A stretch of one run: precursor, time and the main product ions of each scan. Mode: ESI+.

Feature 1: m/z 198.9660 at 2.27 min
50-100%: [122.950 / 138.949 / 140.962]
15-50%: [95.953 / 96.937 / 106.991 / 113.960 / 128.018 / 134.953 / 140.944 / 152.955 / 156.968 / 157.023 / 157.968 / 159.968 / 168.967 / 173.108 / 174.973 / 175.966 / 176.978 / 177.000]
4-15%: [157.807]

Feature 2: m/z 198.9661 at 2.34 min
50-100%: [138.952 / 156.973 / 174.973]
15-50%: [106.995 / 110.005 / 120.967 / 122.950 / 124.949 / 134.939 / 139.949 / 140.968 / 142.955 / 144.925 / 154.983 / 158.960 / 168.959 / 173.905 / 175.966 / 175.988]
4-15%: [138.901]

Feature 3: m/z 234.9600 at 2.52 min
50-100%: [122.964 / 191.963 / 198.932]
15-50%: [115.966 / 138.964 / 156.973 / 157.018 / 160.076 / 178.906 / 179.968 / 180.935 / 182.925 / 184.944 / 200.931 / 208.922 / 216.947 / 217.948 / 223.099]

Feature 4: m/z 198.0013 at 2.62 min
50-100%: [138.949 / 156.966 / 157.960 / 174.973]
15-50%: [97.988 / 106.993 / 120.953 / 124.998 / 134.942 / 140.956 / 146.969 / 166.955]
4-15%: [157.076 / 193.037]

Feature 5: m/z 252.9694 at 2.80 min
50-100%: [234.952]
15-50%: [112.991 / 115.066 / 138.959 / 139.963 / 154.925 / 156.968 / 158.932 / 164.927 / 164.978 / 165.897 / 166.955 / 169.024 / 169.977 / 176.960 / 178.071 / 198.187 / 198.929 / 199.933 / 211.928 / 216.942 / 220.887 / 227.122 / 236.963]
4-15%: [237.171]

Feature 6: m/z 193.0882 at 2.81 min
50-100%: [134.940]
15-50%: [106.062 / 113.939 / 116.928 / 123.963 / 136.930 / 150.076 / 176.974]
4-15%: [107.954 / 122.948]

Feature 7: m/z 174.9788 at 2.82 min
50-100%: [138.950 / 156.962 / 174.979]
15-50%: [92.904 / 97.954 / 100.936 / 116.984 / 120.950 / 122.951 / 131.948 / 133.977 / 134.939 / 140.947 / 140.963 / 142.984 / 150.955 / 152.950 / 157.960]
4-15%: [122.142 / 133.929 / 159.968]

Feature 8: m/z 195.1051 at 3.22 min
50-100%: [138.949 / 146.959 / 156.961 / 156.967 / 166.952]
15-50%: [100.951 / 115.059 / 116.931 / 120.946 / 130.981 / 151.095 / 158.965 / 174.970 / 193.109]

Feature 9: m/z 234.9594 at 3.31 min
50-100%: [182.126 / 198.931]
15-50%: [109.101 / 110.003 / 115.964 / 123.118 / 136.924 / 158.925 / 167.001 / 168.972 / 173.048 / 174.988 / 186.920 / 187.026 / 191.941 / 199.057 / 200.927 / 200.950 / 209.971 / 212.964 / 213.080 / 216.932 / 222.102 / 222.939]
4-15%: [108.903 / 206.093 / 206.207 / 215.081]

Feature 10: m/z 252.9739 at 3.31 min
50-100%: [198.928 / 234.949]
15-50%: [105.070 / 117.953 / 138.962 / 162.922 / 167.916 / 170.968 / 180.917 / 195.111 / 200.926 / 203.941 / 216.938 / 217.939 / 218.939 / 223.912 / 237.947]
4-15%: [114.955 / 168.928 / 208.983 / 211.060 / 213.060 / 214.950 / 227.092 / 235.935 / 236.938]

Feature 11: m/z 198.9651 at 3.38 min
50-100%: [122.947 / 138.949 / 140.960 / 156.961 / 176.985]
15-50%: [93.975 / 101.954 / 116.937 / 118.963 / 120.953 / 124.949 / 128.959 / 129.027 / 134.942 / 135.938 / 139.949 / 150.953 / 157.959 / 158.970 / 168.926 / 168.975 / 174.979 / 175.988 / 187.933 / 194.908]
4-15%: [166.958]

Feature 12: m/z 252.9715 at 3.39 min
50-100%: [164.899 / 187.914 / 198.931 / 216.937]
15-50%: [63.037 / 105.066 / 112.919 / 128.063 / 133.973 / 138.962 / 143.086 / 156.976 / 158.927 / 160.946 / 163.099 / 165.905 / 174.909 / 176.929 / 178.923 / 194.967 / 208.926 / 217.942 / 234.948 / 235.953 / 236.905 / 238.940 / 241.111 / 243.102]

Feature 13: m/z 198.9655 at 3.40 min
50-100%: [156.962 / 158.970]
15-50%: [104.030 / 116.931 / 120.950 / 122.948 / 138.953 / 140.959 / 143.947 / 148.190 / 149.025 / 157.970 / 159.905 / 162.929 / 166.960 / 169.894 / 174.967 / 175.972 / 176.971 / 177.979 / 178.949 / 179.973 / 188.974]
4-15%: [115.029 / 177.014]

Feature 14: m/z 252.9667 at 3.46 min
50-100%: [198.927 / 234.948]
15-50%: [123.085 / 125.939 / 134.101 / 135.113 / 138.964 / 147.085 / 153.026 / 153.088 / 154.075 / 172.109 / 175.017 / 179.909 / 181.922 / 184.968 / 185.936 / 200.939 / 212.920 / 216.939 / 217.933 / 218.951 / 230.917 / 233.973 / 234.975 / 236.947]
4-15%: [167.859]

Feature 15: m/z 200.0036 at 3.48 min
50-100%: [120.952 / 138.954 / 138.962 / 140.961 / 156.969]
15-50%: [96.937 / 116.931 / 116.978 / 121.097 / 122.944 / 131.065 / 132.897 / 140.978 / 141.960 / 142.074 / 143.067 / 145.103 / 147.092 / 148.959 / 151.024 / 157.091 / 158.965 / 166.963 / 174.974 / 175.036 / 175.948 / 176.981]
4-15%: [112.922]

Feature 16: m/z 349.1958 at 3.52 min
50-100%: [164.922 / 174.996 / 176.905 / 178.119 / 186.950 / 195.957 / 205.137 / 210.886 / 232.920 / 255.947 / 261.933 / 268.047 / 284.890 / 294.931 / 328.848 / 332.108]
15-50%: [239.891 / 256.884 / 292.151]

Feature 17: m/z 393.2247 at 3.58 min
50-100%: [123.048 / 149.026 / 198.058 / 245.055 / 262.866 / 342.199]
15-50%: [136.087 / 140.145 / 178.904 / 194.068 / 212.918 / 256.037 / 264.880 / 272.899 / 292.922 / 296.694 / 301.168 / 303.830 / 316.876 / 331.363 / 342.892 / 349.216 / 372.376 / 377.912]

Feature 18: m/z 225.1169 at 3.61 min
50-100%: [120.953 / 138.962]
15-50%: [98.006 / 98.960 / 100.930 / 101.946 / 122.971 / 134.942 / 139.961 / 148.947 / 156.974 / 158.973 / 166.955 / 174.983 / 176.961 / 184.969 / 192.988 / 193.932 / 193.954]
4-15%: [118.960 / 139.058 / 155.057 / 156.929 / 185.953 / 187.007]

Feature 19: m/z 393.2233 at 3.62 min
50-100%: [101.080 / 149.020 / 164.917 / 193.078 / 196.108 / 199.039 / 203.001 / 212.923 / 215.899 / 221.059 / 272.323 / 276.924 / 289.159 / 291.196 / 299.894 / 300.829 / 303.139 / 312.135 / 312.920 / 321.098 / 329.878 / 331.014 / 336.209 / 360.867 / 377.083]
15-50%: [264.973 / 330.200 / 347.914]

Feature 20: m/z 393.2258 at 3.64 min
50-100%: [149.027 / 162.092 / 164.917 / 273.859 / 279.859 / 294.162 / 327.402 / 331.793 / 354.145 / 361.173 / 391.145]
15-50%: [97.992 / 123.112 / 148.935 / 150.025 / 159.078 / 161.097 / 162.056 / 272.947 / 280.899 / 282.121 / 302.893 / 307.162 / 312.824 / 337.162 / 338.889 / 347.179 / 391.181]

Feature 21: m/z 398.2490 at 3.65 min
50-100%: [231.089 / 232.089]
15-50%: [109.099 / 133.945 / 141.934 / 145.098 / 148.833 / 212.920 / 215.124 / 224.099 / 232.911 / 254.907 / 280.036 / 282.148 / 283.916 / 286.878 / 299.194 / 311.077 / 316.850 / 318.870 / 338.200 / 352.223 / 360.866 / 362.900 / 366.202 / 367.227 / 369.217 / 382.864]

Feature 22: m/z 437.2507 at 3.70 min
50-100%: [117.073 / 203.890 / 235.134 / 245.223 / 251.178 / 258.994 / 267.077 / 277.110 / 304.871 / 311.884 / 317.209 / 330.801 / 360.859 / 370.193 / 387.873 / 418.037 / 420.213 / 435.224]
15-50%: [219.051 / 230.080 / 274.103 / 294.839 / 311.959 / 338.867 / 389.337 / 413.059 / 416.216 / 435.166]

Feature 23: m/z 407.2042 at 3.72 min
50-100%: [120.077 / 280.053 / 291.931 / 325.899 / 343.887 / 347.171 / 348.970 / 349.183 / 350.178 / 350.865 / 351.062 / 351.208 / 356.859 / 361.219 / 374.391]
15-50%: [214.168 / 224.097 / 226.897 / 248.943 / 270.238 / 302.805 / 320.856 / 352.672 / 354.880 / 355.368 / 364.852 / 405.173 / 405.209]

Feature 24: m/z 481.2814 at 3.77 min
50-100%: [129.104 / 150.980 / 173.061 / 195.133 / 213.034 / 286.006 / 287.044 / 292.026 / 334.194 / 348.862 / 359.137 / 365.898 / 381.857 / 449.106]
15-50%: [174.055 / 235.085 / 282.296 / 294.196 / 295.180 / 337.173 / 356.194 / 380.900 / 392.209 / 400.849 / 427.869 / 428.804 / 432.877 / 440.322]

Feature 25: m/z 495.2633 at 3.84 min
50-100%: [115.968 / 209.127 / 221.076 / 227.134 / 258.952 / 291.342 / 300.853 / 332.867 / 348.259 / 348.846 / 348.899 / 352.865 / 356.873 / 392.209 / 405.124 / 405.933 / 409.998 / 413.265 / 435.216 / 436.828 / 437.244 / 460.263 / 464.256 / 477.232 / 493.256]
15-50%: [337.875 / 393.222 / 463.291]

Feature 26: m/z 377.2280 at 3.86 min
50-100%: [228.134 / 244.865 / 262.859 / 282.904 / 299.250 / 339.865]
15-50%: [155.042 / 199.000 / 213.944 / 227.143 / 235.058 / 252.109 / 254.082 / 255.712 / 257.050 / 263.139 / 287.132 / 294.985 / 300.856 / 312.213 / 330.873 / 346.357 / 350.909 / 374.907 / 375.192 / 375.246]
4-15%: [210.066 / 243.111]

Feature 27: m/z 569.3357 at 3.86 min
50-100%: [205.134 / 276.907 / 308.146 / 314.079 / 352.653 / 392.994 / 395.254 / 421.176 / 435.287 / 458.203 / 460.815 / 463.832 / 494.987 / 495.164 / 505.179 / 509.281 / 510.265 / 540.069 / 567.338]
15-50%: [283.997 / 388.768 / 402.852 / 410.776 / 461.208 / 469.800 / 476.772 / 494.177 / 526.232]

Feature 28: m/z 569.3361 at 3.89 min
50-100%: [121.023 / 130.053 / 234.125 / 236.929 / 268.086 / 301.952 / 303.122 / 315.138 / 329.116 / 334.125 / 371.117 / 372.126 / 394.230 / 456.867 / 467.190 / 472.838 / 489.802 / 492.819 / 494.938 / 503.070 / 512.736 / 562.924]
15-50%: [335.840 / 408.967 / 430.842 / 485.205 / 487.215 / 531.225]

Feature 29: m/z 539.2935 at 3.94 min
50-100%: [190.065 / 269.927 / 301.969 / 386.475 / 479.243 / 505.215 / 537.280 / 537.319]
15-50%: [177.111 / 256.971 / 278.101 / 285.300 / 312.128 / 314.852 / 355.071 / 358.150 / 363.196 / 371.002 / 371.807 / 404.151 / 410.212 / 414.796 / 424.914 / 440.823 / 441.826 / 476.880 / 479.213 / 507.499]

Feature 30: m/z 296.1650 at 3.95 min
50-100%: [107.087 / 121.102 / 134.939 / 144.906 / 171.919 / 175.937 / 185.113 / 202.897 / 204.934 / 205.919 / 212.917 / 215.005 / 231.937 / 232.924 / 266.056]
15-50%: [114.092 / 164.914 / 178.064 / 183.135 / 199.065 / 208.977 / 210.179 / 241.197 / 255.101 / 260.897 / 274.142 / 284.890 / 289.094]

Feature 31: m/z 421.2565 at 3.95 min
50-100%: [146.107 / 158.013 / 171.059 / 183.022 / 190.993 / 215.081 / 222.081 / 222.119 / 227.023 / 238.141 / 256.065 / 282.985 / 303.046 / 313.156 / 324.180 / 326.125 / 332.214 / 354.858 / 368.869 / 378.279 / 388.854 / 400.988 / 417.272 / 419.214]
15-50%: [88.108 / 245.130 / 305.072 / 331.148]

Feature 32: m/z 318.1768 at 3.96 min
50-100%: [205.133]
15-50%: [109.099 / 119.084 / 158.020 / 172.086 / 179.122 / 180.941 / 185.112 / 191.142 / 193.084 / 196.127 / 206.129 / 212.973 / 214.092 / 221.109 / 231.883 / 238.150 / 239.171 / 243.888 / 248.083 / 253.010 / 254.088 / 270.192 / 272.914 / 278.098 / 280.159 / 302.914 / 316.198]

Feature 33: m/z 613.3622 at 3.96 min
50-100%: [208.104 / 246.072 / 293.135 / 318.181 / 349.088 / 370.975 / 391.319 / 410.772 / 425.759 / 479.819 / 482.945 / 489.802 / 500.008 / 504.450 / 512.222 / 512.786 / 514.721 / 519.115 / 534.491 / 540.841 / 546.359 / 551.792 / 569.217 / 573.733 / 582.231 / 611.240 / 611.398]
15-50%: [414.869]

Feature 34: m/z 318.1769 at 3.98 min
50-100%: [107.011 / 111.043 / 147.114 / 205.130 / 206.151 / 213.019 / 214.919 / 221.121 / 281.991 / 282.205 / 316.186]
15-50%: [121.102 / 123.110 / 167.037 / 174.099 / 177.111 / 178.119 / 199.020 / 206.135 / 206.139 / 212.914 / 250.919 / 267.907 / 274.142 / 275.921 / 277.106 / 286.050 / 292.931]

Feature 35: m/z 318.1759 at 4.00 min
50-100%: [205.130]
15-50%: [110.061 / 121.042 / 123.081 / 133.082 / 136.070 / 137.126 / 157.106 / 159.043 / 172.120 / 192.184 / 193.032 / 195.097 / 197.132 / 209.115 / 212.897 / 234.116 / 236.895 / 242.907 / 251.143 / 252.917 / 269.898 / 270.146 / 272.172 / 277.133 / 296.906 / 301.900 / 316.200]

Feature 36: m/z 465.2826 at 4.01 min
50-100%: [130.047 / 158.075 / 169.099 / 185.093 / 199.143 / 205.881 / 213.163 / 218.092 / 251.137 / 263.185 / 285.165 / 287.965 / 300.912 / 304.003 / 315.934 / 319.236 / 331.195 / 334.816 / 348.850 / 349.870 / 366.854 / 377.049 / 401.495 / 404.155 / 412.270 / 412.905 / 461.939 / 463.253]

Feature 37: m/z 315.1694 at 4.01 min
50-100%: [205.132]
15-50%: [135.050 / 138.123 / 140.985 / 150.096 / 178.119 / 185.123 / 186.126 / 205.080 / 205.165 / 206.130 / 214.914 / 225.128 / 227.137 / 233.133 / 240.901 / 245.067 / 249.125 / 255.874 / 271.912 / 276.914 / 280.156 / 285.115 / 291.118 / 293.141 / 294.142 / 299.177 / 305.180]

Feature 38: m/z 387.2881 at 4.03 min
50-100%: [205.129]
15-50%: [178.121 / 206.129]
4-15%: [121.099 / 149.018 / 149.112 / 173.095 / 186.080 / 199.866 / 201.044 / 205.006 / 207.137 / 216.145 / 228.130 / 242.082 / 244.856 / 256.878 / 281.180 / 286.956 / 295.126 / 305.358 / 318.895 / 320.400 / 323.160 / 330.884 / 334.048 / 335.917 / 385.298]

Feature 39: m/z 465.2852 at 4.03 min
50-100%: [189.048 / 205.111 / 208.095 / 213.161 / 222.894 / 267.067 / 299.929 / 313.103 / 335.789 / 337.262 / 338.248 / 370.822 / 374.156 / 427.046 / 448.820 / 463.215 / 463.255]
15-50%: [109.099 / 122.107 / 134.095 / 145.095 / 189.073 / 209.130 / 226.163 / 244.968 / 267.174 / 319.240 / 418.253]

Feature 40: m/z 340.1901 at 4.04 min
50-100%: [103.068 / 111.081 / 131.001 / 151.144 / 164.927 / 165.091 / 175.075 / 177.109 / 201.041 / 205.137 / 213.127 / 214.057 / 220.095 / 221.133 / 244.127 / 245.139 / 253.857 / 259.927 / 262.146 / 263.892 / 277.902 / 281.043 / 296.262 / 316.929 / 323.879 / 328.224 / 337.672 / 338.160]

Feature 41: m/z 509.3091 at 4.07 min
50-100%: [144.076 / 158.902 / 193.010 / 199.104 / 217.070 / 232.845 / 261.132 / 278.965 / 323.175 / 325.185 / 327.202 / 330.233 / 334.340 / 343.157 / 363.223 / 377.169 / 384.670 / 386.335 / 398.852 / 405.201 / 428.846 / 443.158 / 471.126 / 507.274]
15-50%: [236.911 / 304.958 / 459.202 / 486.847]

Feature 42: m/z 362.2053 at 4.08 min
50-100%: [56.995 / 142.977 / 144.069 / 156.145 / 160.812 / 174.005 / 185.096 / 189.051 / 195.095 / 202.135 / 207.006 / 230.110 / 244.093 / 249.116 / 251.086 / 251.124 / 259.065 / 264.867 / 265.888 / 281.898 / 282.958 / 283.146 / 302.869 / 309.133 / 322.885 / 338.176 / 344.116 / 346.239]

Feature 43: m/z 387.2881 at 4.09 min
50-100%: [205.130]
15-50%: [178.119]
4-15%: [159.068 / 179.123 / 206.135]

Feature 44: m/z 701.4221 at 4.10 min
50-100%: [229.010 / 241.071 / 364.810 / 456.216 / 512.182 / 512.840 / 518.861 / 528.101 / 529.817 / 552.840 / 582.735 / 599.595 / 608.832 / 636.719 / 655.886 / 694.914 / 697.981 / 699.333 / 699.444 / 699.812]
15-50%: [289.125 / 523.951 / 561.499 / 593.935 / 600.809 / 643.881 / 672.908 / 692.618]

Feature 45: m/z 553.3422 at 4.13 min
50-100%: [102.052 / 116.956 / 117.860 / 135.122 / 159.070 / 205.148 / 305.041 / 305.128 / 349.319 / 350.071 / 366.400 / 371.297 / 373.152 / 387.144 / 399.229 / 422.226 / 443.166 / 449.237 / 450.753 / 451.158 / 482.237 / 482.845 / 492.351 / 551.185 / 551.303]
15-50%: [364.046 / 373.313 / 463.056]

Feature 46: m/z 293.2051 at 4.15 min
50-100%: [194.083 / 211.131 / 212.095 / 230.105 / 248.112]
15-50%: [93.069 / 107.983 / 136.970 / 142.086 / 156.141 / 160.136 / 160.996 / 174.068 / 197.915 / 198.111 / 198.936 / 214.148 / 215.908 / 220.128 / 221.103 / 226.112 / 230.947 / 231.109 / 239.066 / 239.103 / 239.969 / 249.108 / 272.915]

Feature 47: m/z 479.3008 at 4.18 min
50-100%: [95.010 / 118.065 / 130.060 / 131.042 / 144.083 / 177.082 / 178.119 / 198.117 / 205.137 / 233.112 / 234.128 / 279.104 / 288.063 / 299.109 / 310.934 / 316.196 / 338.197 / 342.357 / 342.851 / 352.847 / 355.856 / 374.876 / 378.155 / 378.864 / 444.197 / 444.267 / 477.254 / 477.286]

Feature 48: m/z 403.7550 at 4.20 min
50-100%: [114.109 / 133.087 / 144.081 / 147.822 / 166.092 / 188.102 / 192.062 / 221.110 / 281.023 / 283.055 / 291.013 / 291.862 / 312.884 / 312.962 / 313.138 / 313.177 / 326.844 / 327.402 / 331.361 / 335.100 / 342.914 / 359.235 / 362.172 / 368.854 / 369.162 / 370.354 / 381.696 / 389.710]

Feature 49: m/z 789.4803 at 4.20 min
50-100%: [66.937 / 139.079 / 177.130 / 205.122 / 241.064 / 265.158 / 412.177 / 516.139 / 551.829 / 551.932 / 577.753 / 610.998 / 638.216 / 655.508 / 687.295 / 690.732 / 699.943 / 724.892 / 730.640 / 785.463 / 787.439 / 787.880]
15-50%: [315.141 / 415.899 / 501.129 / 612.810 / 695.102 / 756.265]

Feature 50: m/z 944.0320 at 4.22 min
50-100%: [199.121 / 737.191 / 740.193 / 772.735 / 796.681 / 863.648]
15-50%: [475.295 / 534.891 / 579.841 / 665.811 / 732.729 / 739.684 / 745.629 / 770.657 / 781.680 / 783.690 / 824.624]
4-15%: [546.544]

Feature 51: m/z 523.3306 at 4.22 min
50-100%: [122.063 / 191.040 / 205.128 / 260.164 / 291.098 / 301.139 / 321.994 / 323.235 / 351.177 / 354.898 / 360.133 / 386.894 / 389.863 / 394.755 / 428.993 / 433.838 / 437.431 / 448.815 / 453.957 / 457.803 / 462.178 / 471.276 / 472.245 / 488.284 / 488.793 / 509.815 / 519.790 / 521.234]

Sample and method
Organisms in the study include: Acropora, Porites
Acquired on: maXis
Preparation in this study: Tissue discs extracted in 70% methanol/30% water; Bruker maXis qTOF, water-acetonitrile gradient with 0.1% formic acid, 0.5 ml/min, positive mode data-dependent MS/MS.
Method: maXis qTOF positive mode
Setting: Starbuck island
Extract: 70% methanol
Material: coral or algae tissue disc
Transect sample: E
Data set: Southern Line Islands Coral Interactions metabolome
